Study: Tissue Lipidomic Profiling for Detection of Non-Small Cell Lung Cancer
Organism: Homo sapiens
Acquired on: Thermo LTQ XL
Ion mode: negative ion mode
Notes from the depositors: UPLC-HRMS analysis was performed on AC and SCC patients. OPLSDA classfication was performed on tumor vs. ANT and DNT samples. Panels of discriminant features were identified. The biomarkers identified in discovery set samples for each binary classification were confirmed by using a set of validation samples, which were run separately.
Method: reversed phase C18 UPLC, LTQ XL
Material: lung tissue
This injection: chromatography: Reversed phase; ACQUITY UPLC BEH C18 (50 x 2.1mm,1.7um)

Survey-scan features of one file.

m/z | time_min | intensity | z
304.002 | 0.49 | 5.8e5 | -
218.103 | 0.49 | 5.8e5 | -
376.948 | 0.49 | 5.7e5 | -
276.085 | 0.49 | 5.7e5 | -
221.999 | 0.49 | 5.5e5 | -
253.999 | 0.49 | 5.5e5 | -
208.984 | 0.49 | 5.5e5 | -
227.944 | 0.49 | 5.4e5 | -
194.986 | 0.49 | 5.3e5 | -
330.998 | 0.49 | 5.2e5 | -
309.947 | 0.49 | 5.0e5 | -
178.006 | 0.49 | 4.8e5 | -
199.033 | 0.49 | 4.7e5 | -
184.001 | 0.49 | 4.7e5 | -
119.034 | 0.49 | 4.7e5 | -
266.026 | 0.49 | 4.5e5 | -
203.082 | 0.49 | 4.5e5 | -
289.068 | 0.49 | 4.4e5 | -
214.048 | 0.49 | 4.2e5 | -
264.028 | 0.49 | 4.2e5 | -
101.023 | 0.49 | 4.2e5 | -
112.978 | 0.49 | 4.2e5 | -
198.049 | 0.49 | 4.1e5 | -
256.902 | 0.49 | 4.0e5 | -
316.981 | 0.49 | 4.0e5 | -
188.020 | 0.49 | 3.9e5 | -
328.838 | 0.49 | 3.8e5 | -
319.976 | 0.49 | 3.8e5 | -
526.107 | 0.49 | 3.7e5 | -
324.890 | 0.49 | 3.7e5 | -
305.003 | 0.49 | 3.5e5 | -
404.999 | 0.49 | 3.4e5 | -
125.005 | 0.49 | 3.4e5 | -
239.114 | 0.49 | 3.3e5 | -
341.005 | 0.49 | 3.3e5 | -
143.034 | 0.49 | 3.2e5 | -
113.023 | 0.49 | 3.2e5 | -
112.952 | 0.49 | 3.2e5 | -
292.059 | 0.49 | 3.2e5 | -
316.041 | 0.49 | 2.9e5 | -
221.975 | 0.49 | 2.8e5 | -
187.041 | 0.52 | 1.3e7 | 1
130.086 | 0.52 | 8.9e6 | 1
164.071 | 0.52 | 6.8e6 | 1
173.103 | 0.52 | 5.6e6 | 1
128.958 | 0.52 | 4.0e6 | -
186.045 | 0.52 | 3.2e6 | -
111.019 | 0.52 | 3.1e6 | -
172.985 | 0.52 | 2.6e6 | -
131.081 | 0.52 | 2.3e6 | -
259.022 | 0.52 | 1.8e6 | -
505.185 | 0.52 | 1.6e6 | -
121.028 | 0.52 | 1.4e6 | -
103.039 | 0.52 | 1.3e6 | -
251.989 | 0.52 | 1.2e6 | -
241.091 | 0.52 | 1.0e6 | -
313.119 | 0.52 | 9.3e5 | -
239.016 | 0.52 | 7.6e5 | -
212.020 | 0.52 | 6.3e5 | -
114.055 | 0.52 | 6.2e5 | -
266.076 | 0.52 | 5.9e5 | -
197.969 | 0.52 | 5.7e5 | -
112.989 | 0.52 | 5.6e5 | -
144.044 | 0.52 | 5.4e5 | -
117.054 | 0.52 | 5.3e5 | -
154.927 | 0.52 | 5.2e5 | -
281.073 | 0.52 | 5.1e5 | -
248.033 | 0.52 | 4.2e5 | -
207.968 | 0.52 | 4.0e5 | -
285.118 | 0.52 | 4.0e5 | -
260.998 | 0.52 | 4.0e5 | -
281.051 | 0.52 | 4.0e5 | -
140.070 | 0.52 | 3.9e5 | -
222.049 | 0.52 | 3.6e5 | -
227.139 | 0.52 | 3.3e5 | -
274.104 | 0.52 | 3.1e5 | -
154.061 | 0.55 | 4.4e6 | 1
353.160 | 0.55 | 4.4e6 | 1
138.018 | 0.55 | 2.2e6 | -
140.011 | 0.55 | 1.9e6 | -
145.097 | 0.55 | 1.3e6 | -
242.176 | 0.55 | 9.0e5 | -
213.085 | 0.55 | 5.6e5 | -
152.034 | 0.55 | 5.5e5 | -
112.989 | 0.55 | 5.3e5 | -
187.097 | 0.55 | 4.5e5 | -
207.999 | 0.55 | 4.3e5 | -
539.049 | 0.58 | 5.0e6 | 1
488.238 | 0.58 | 3.8e6 | 1
461.033 | 0.58 | 1.5e6 | -
463.030 | 0.58 | 1.4e6 | -
243.968 | 0.58 | 1.3e6 | -
168.042 | 0.58 | 1.2e6 | -
515.088 | 0.58 | 1.1e6 | -
228.064 | 0.58 | 1.0e6 | -
207.102 | 0.58 | 9.3e5 | -
517.085 | 0.58 | 7.6e5 | -
239.092 | 0.58 | 7.3e5 | -
543.042 | 0.58 | 4.9e5 | -
465.027 | 0.58 | 4.8e5 | -
